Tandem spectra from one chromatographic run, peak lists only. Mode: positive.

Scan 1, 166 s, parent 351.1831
strong (>30%): 129.0530 173.0793 217.1046 261.1324 303.1455 305.1547 349.1877 351.1821
medium (5-30%): 89.0579 123.1204 133.0873 153.0536 169.0848 175.0961 197.0851 215.0932 304.1443 347.1771

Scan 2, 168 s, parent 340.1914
strong (>30%): 89.0606 109.0258 133.0861 151.0964 153.0540 195.1227 239.1516 241.1080 283.1788 285.1309
medium (5-30%): 107.0707 135.0417 177.1114 197.0844 215.0893 259.1190 303.1459 337.6505

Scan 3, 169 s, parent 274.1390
strong (>30%): 181.0511 211.1341 226.1092 232.0947 234.9591 237.0265 250.9384 252.9595 261.0843 271.1561
medium (5-30%): 186.9689 200.9248 229.9940 245.1320

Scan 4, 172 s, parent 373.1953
strong (>30%): 89.0591 129.0538 133.0898 153.0555 173.0781 195.1229 217.1035 261.1309 305.1543 349.1850
medium (5-30%): 109.0277 125.0596 135.0461 175.0973 197.0783 273.1329 285.1324 303.1479

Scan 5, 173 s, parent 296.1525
strong (>30%): 294.1461 296.1517
medium (5-30%): 81.0713 89.0624 95.0847 151.0499 153.0948 173.0938 181.0532 181.0706 193.0603 219.0797 238.0293 253.0349 278.0385 284.0654
weak (<5%): 256.9871 263.1202

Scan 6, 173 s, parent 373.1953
strong (>30%): 151.0995 153.0548 173.0769 195.1228 197.0812 217.1039 229.1036 241.1041 261.1305 305.1564 373.1946
medium (5-30%): 107.0743 109.0282 133.0836 218.1175 259.1130 263.1026 303.1484

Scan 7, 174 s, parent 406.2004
strong (>30%): 406.1997
medium (5-30%): 261.1307 403.6949 404.1932
weak (<5%): 109.0289 129.0501 133.0849 153.0564 173.0782 193.0647 217.1048 305.1553 347.1768 349.1796 387.1668 391.1970 393.2137 404.6912

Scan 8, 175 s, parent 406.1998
strong (>30%): 406.2001
medium (5-30%): 217.1022 403.6928 404.1945
weak (<5%): 129.0497 153.0570 173.0783 177.1120 233.0658 241.1068 251.0760 261.1274 295.1492 303.1481 347.1676 349.1860 381.6790 404.6910

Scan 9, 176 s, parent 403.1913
strong (>30%): 217.1053 403.1908
medium (5-30%): 153.0556 173.0772 197.0799 207.0547 233.0710 251.0806 261.1313 277.0943 305.1574 347.1725 349.1857 379.1919 387.1736 391.1947
weak (<5%): 285.1342 369.1494

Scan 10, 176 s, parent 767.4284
strong (>30%): 241.1044 285.1332 391.1945 435.2203 479.2490 523.2728 567.3047
medium (5-30%): 109.0282 133.0870 177.1138 259.1223 329.1598 347.1725 480.2573 524.2831 611.3383 735.3937 736.3981

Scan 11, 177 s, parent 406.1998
strong (>30%): 406.2009
medium (5-30%): 133.0862 217.1053 261.1316 403.6949 404.1998 404.6912
weak (<5%): 89.0580 151.0932 173.0810 185.0765 284.1788 303.1371 305.1644 306.1750 329.1650 349.1859 391.1950

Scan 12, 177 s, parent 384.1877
strong (>30%): 89.0584 133.0874 151.0966 153.0529 195.1238 215.0921 239.1497 283.1733 285.1349 303.1447 347.1686 384.1855
medium (5-30%): 109.0321 277.0982 284.1880 306.1685 373.1860 381.6815

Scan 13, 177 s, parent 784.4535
strong (>30%): 347.1686 435.2246 784.4514
medium (5-30%): 133.0847 153.0566 241.1061 259.1178 285.1360 303.1459 329.1561 391.1965 392.2020 436.2292 479.2455 480.2469 523.2714 567.2966 735.3857

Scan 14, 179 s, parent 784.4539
strong (>30%): 435.2250 479.2470 523.2759 735.3969 784.4557
medium (5-30%): 153.0520 241.1042 259.1223 285.1332 329.1591 347.1692 391.2030 425.1988 436.2222 480.2493 524.2743 567.3001 736.4146

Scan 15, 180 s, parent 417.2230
strong (>30%): 109.0286 133.0858 153.0573 173.0783 217.1025 239.1499 261.1315 304.1528 305.1572 349.1815 391.1975 393.2088 417.2209
medium (5-30%): 139.0348 151.0966 197.0819 205.1044 400.0921

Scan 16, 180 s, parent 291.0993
strong (>30%): 108.0635 138.0665 163.0768 172.9726 177.0085 181.0439 193.1596 262.1191 272.0331 282.0971 291.0991
medium (5-30%): 134.9964 170.9974 183.1073 187.1112 219.0074 226.0231 272.1295

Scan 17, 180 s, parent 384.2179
strong (>30%): 133.0850 151.0981 195.1246 239.1447 329.1584
medium (5-30%): 89.0573 109.0289 153.0514 167.0678 189.0825 236.1653 242.0423 253.1322 283.1818 296.1954 323.1747 330.1638 331.2140

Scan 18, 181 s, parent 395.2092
strong (>30%): 151.0953 163.1003 173.0850 215.0979 221.0814 229.1051 233.0786 239.1236 253.1387 261.1327 273.1285 305.1559 347.1932 349.1882 369.2090 385.1847 391.1992 393.1905

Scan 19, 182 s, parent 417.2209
strong (>30%): 133.0863 153.0528 173.0777 217.1037 239.1517 261.1335 283.1740 305.1595 349.1874
medium (5-30%): 89.0600 109.0287 111.0407 151.0977 174.0830 177.1115 184.1045 241.1055 347.1694

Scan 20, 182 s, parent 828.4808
strong (>30%): 828.4784
medium (5-30%): 133.0866 153.0502 177.1116 197.0797 241.1041 285.1357 347.1690 391.1980 435.2202 436.2279 479.2512 480.2587 523.2742 524.2801 567.3165 779.4379 825.9630

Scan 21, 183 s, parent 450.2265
strong (>30%): 450.2262
medium (5-30%): 217.1052 261.1306 305.1602 349.1834 447.2167 447.7211
weak (<5%): 89.0619 109.0284 153.0526 173.0775 233.0663 241.1041 306.1610 393.2052 423.2191 437.2371 448.2260

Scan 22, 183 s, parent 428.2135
strong (>30%): 428.2137
medium (5-30%): 89.0595 109.0291 133.0870 151.0971 153.0547 173.0782 177.1113 195.1228 217.1043 239.1489 241.1031 261.1273 283.1796 285.1275 305.1548 425.7038 426.7076

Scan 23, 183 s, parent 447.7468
strong (>30%): 133.0876 173.0821 217.1040 261.1321 285.1302 305.1557 349.1848 393.2107 423.2252
medium (5-30%): 182.0674 198.0908 218.1131 259.1082 262.1312 277.1002 303.1425 423.7212 431.7102

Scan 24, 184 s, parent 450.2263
strong (>30%): 450.2241
medium (5-30%): 195.1218 217.1030 261.1331 305.1629 349.1819 391.1967 393.2127 447.7202 448.2247
weak (<5%): 89.0605 133.0854 239.1475 285.1388 327.1981 329.1556 423.2202 447.2130

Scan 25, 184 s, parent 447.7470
strong (>30%): 153.0571 195.1254 217.1033 239.1507 261.1313 305.1559 347.1692 349.1909 391.1972 393.2072
medium (5-30%): 89.0613 133.0866 177.1122 283.1703 306.1653 326.1721 392.2050 425.2019

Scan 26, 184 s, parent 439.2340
strong (>30%): 153.0566 173.0786 195.1217 217.1040 261.1306 305.1606 347.1689 349.1838
medium (5-30%): 133.0859 241.1049 303.1461 306.1519 351.2103 373.1832 391.1977 393.2115 435.2172 437.2307

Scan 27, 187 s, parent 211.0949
strong (>30%): 211.0936
medium (5-30%): 105.0319 123.0786 135.1242 149.0721 152.9394 167.0827 177.0521 185.1315 196.1272

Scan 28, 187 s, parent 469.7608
strong (>30%): 89.0581 177.1137 195.1225 217.1033 261.1314 283.1745 305.1566 347.1687 349.1786 393.2114 445.2358
medium (5-30%): 133.0848 153.0427 241.1085 241.1420 327.2084 391.1980 438.2332

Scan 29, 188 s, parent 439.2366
strong (>30%): 167.0695 387.1798 405.1961
medium (5-30%): 89.0573 156.1050 173.0662 177.1136 181.0870 193.0890 201.0141 217.1093 237.1145 243.0839 296.8390 297.1064 351.2249 406.1908 437.2285

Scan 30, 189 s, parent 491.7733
strong (>30%): 153.0554 217.0985 233.1188 261.1309 285.1315 303.1379 329.1595 349.1812 393.2126 438.2404
medium (5-30%): 89.0611 167.0006 196.1304 305.1616 312.1312 409.1848 437.2257 488.7599

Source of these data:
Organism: Homo sapiens
Mass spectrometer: maXis
Preparation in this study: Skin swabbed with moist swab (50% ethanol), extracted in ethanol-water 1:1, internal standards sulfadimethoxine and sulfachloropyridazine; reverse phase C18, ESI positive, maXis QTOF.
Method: C18 reverse phase, ESI positive, maXis
Clinical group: healthy
Extract: ethanol-water 1:1
Material: facial skin swab
Study: Shiseido skin samples
